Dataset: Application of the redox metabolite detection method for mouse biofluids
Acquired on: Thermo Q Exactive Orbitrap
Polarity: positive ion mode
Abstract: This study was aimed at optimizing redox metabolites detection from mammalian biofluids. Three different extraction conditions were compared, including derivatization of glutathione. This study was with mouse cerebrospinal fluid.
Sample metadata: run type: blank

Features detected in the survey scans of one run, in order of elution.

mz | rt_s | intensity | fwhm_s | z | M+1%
131.118 | 555 | 5.1e4 | 115 | - | -
183.124 | 555 | 5.1e4 | 15 | - | -
262.165 | 555 | 4.8e4 | 53 | - | -
235.154 | 555 | 4.6e4 | 113 | - | -
109.076 | 555 | 4.5e4 | 136 | - | -
85.076 | 555 | 4.5e4 | 41 | - | -
245.175 | 555 | 4.5e4 | 30 | - | -
129.066 | 555 | 4.5e4 | 87 | - | -
232.155 | 555 | 4.4e4 | 24 | - | -
184.144 | 555 | 4.3e4 | 17 | - | -
125.082 | 555 | 4.2e4 | 29 | - | -
89.071 | 555 | 3.8e4 | 17 | - | -
167.118 | 555 | 3.8e4 | 79 | - | -
247.166 | 555 | 3.6e4 | 33 | - | -
151.087 | 555 | 3.5e4 | 26 | - | -
193.134 | 555 | 3.4e4 | 15 | - | -
158.129 | 555 | 3.3e4 | 24 | - | -
152.082 | 555 | 3.2e4 | 11 | - | -
130.098 | 555 | 3.2e4 | 15 | - | -
185.165 | 555 | 2.8e4 | 14 | - | -
173.119 | 557 | 3.7e4 | 17 | - | -
116.016 | 557 | 3.0e4 | 17 | - | -
628.550 | 558 | 5.0e4 | 126 | - | -
600.467 | 558 | 4.0e4 | 32 | - | -
425.364 | 558 | 3.4e4 | 26 | - | -
304.899 | 558 | 3.4e4 | 26 | - | -
127.112 | 558 | 3.3e4 | 20 | - | -
337.143 | 558 | 3.2e4 | 11 | - | -
336.105 | 561 | 3.8e4 | 41 | - | -
75.093 | 561 | 3.5e4 | 81 | - | -
123.080 | 561 | 2.6e4 | 9 | - | -
149.082 | 563 | 3.6e4 | 18 | - | -
439.382 | 563 | 3.1e4 | 20 | - | -
212.164 | 563 | 2.9e4 | 14 | - | -
87.044 | 563 | 2.9e4 | 11 | - | -
400.254 | 564 | 5.0e4 | 89 | - | -
246.134 | 564 | 4.2e4 | 23 | - | -
111.117 | 564 | 4.0e4 | 106 | - | -
183.138 | 564 | 3.1e4 | 12 | - | -
180.113 | 564 | 2.9e4 | 6 | - | -
218.895 | 564 | 2.6e4 | 14 | - | -
168.123 | 566 | 4.9e4 | 151 | - | -
444.308 | 566 | 2.9e4 | 23 | - | -
180.159 | 567 | 3.6e4 | 55 | - | -
128.143 | 569 | 4.9e4 | 49 | - | -
124.040 | 569 | 3.5e4 | 44 | - | -
277.179 | 569 | 3.1e4 | 29 | - | -
170.154 | 569 | 2.2e4 | 11 | - | -
214.180 | 570 | 6.1e4 | 229 | - | -
145.170 | 570 | 5.5e4 | 155 | - | -
155.154 | 570 | 5.4e4 | 314 | - | -
154.086 | 570 | 3.1e4 | 27 | - | -
388.393 | 570 | 3.0e4 | 26 | - | -
354.123 | 570 | 2.9e4 | 21 | - | -
332.005 | 572 | 4.8e4 | 110 | - | -
103.131 | 572 | 3.1e4 | 23 | - | -
400.887 | 572 | 2.9e4 | 12 | - | -
215.164 | 572 | 2.9e4 | 9 | - | -
189.113 | 572 | 2.6e4 | 15 | - | -
158.118 | 573 | 4.2e4 | 98 | - | -
159.149 | 573 | 2.9e4 | 17 | - | -
549.412 | 573 | 2.8e4 | 18 | - | -
173.201 | 575 | 6.1e4 | 195 | - | -
221.074 | 575 | 3.9e4 | 39 | - | -
252.989 | 575 | 3.2e4 | 9 | - | -
220.177 | 575 | 3.0e4 | 11 | - | -
212.212 | 575 | 3.0e4 | 32 | - | -
180.102 | 575 | 2.7e4 | 23 | - | -
488.301 | 576 | 6.6e4 | 135 | - | -
436.304 | 576 | 4.4e4 | 101 | - | -
580.322 | 576 | 3.4e4 | 29 | - | -
125.082 | 576 | 3.4e4 | 28 | - | -
144.102 | 576 | 3.1e4 | 11 | - | -
122.060 | 576 | 2.6e4 | 17 | - | -
752.514 | 578 | 3.7e4 | 77 | - | -
136.112 | 578 | 3.4e4 | 30 | - | -
151.123 | 578 | 2.4e4 | 11 | - | -
170.118 | 581 | 3.5e4 | 74 | - | -
251.070 | 581 | 3.1e4 | 23 | - | -
344.892 | 582 | 2.8e4 | 39 | - | -
202.144 | 582 | 2.7e4 | 15 | - | -
131.086 | 582 | 2.6e4 | 14 | - | -
252.159 | 584 | 3.0e4 | 11 | - | -
360.977 | 585 | 3.7e4 | 36 | - | -
193.159 | 585 | 3.0e4 | 12 | - | -
162.103 | 585 | 2.7e4 | 14 | - | -
174.112 | 585 | 2.2e4 | 6 | - | -
136.076 | 587 | 3.4e4 | 30 | - | -
340.268 | 587 | 3.2e4 | 29 | - | -
337.143 | 588 | 3.2e4 | 24 | - | -
236.059 | 588 | 3.2e4 | 17 | - | -
227.200 | 588 | 3.2e4 | 26 | - | -
355.116 | 588 | 2.3e4 | 14 | - | -
413.266 | 590 | 3.1e4 | 18 | - | -
166.108 | 590 | 2.5e4 | 11 | - | -
250.891 | 590 | 2.5e4 | 12 | - | -
136.087 | 591 | 6.3e4 | 128 | - | -
231.159 | 591 | 5.9e4 | 121 | - | -
218.140 | 591 | 5.5e4 | 18 | - | -
232.155 | 591 | 5.5e4 | 15 | - | -
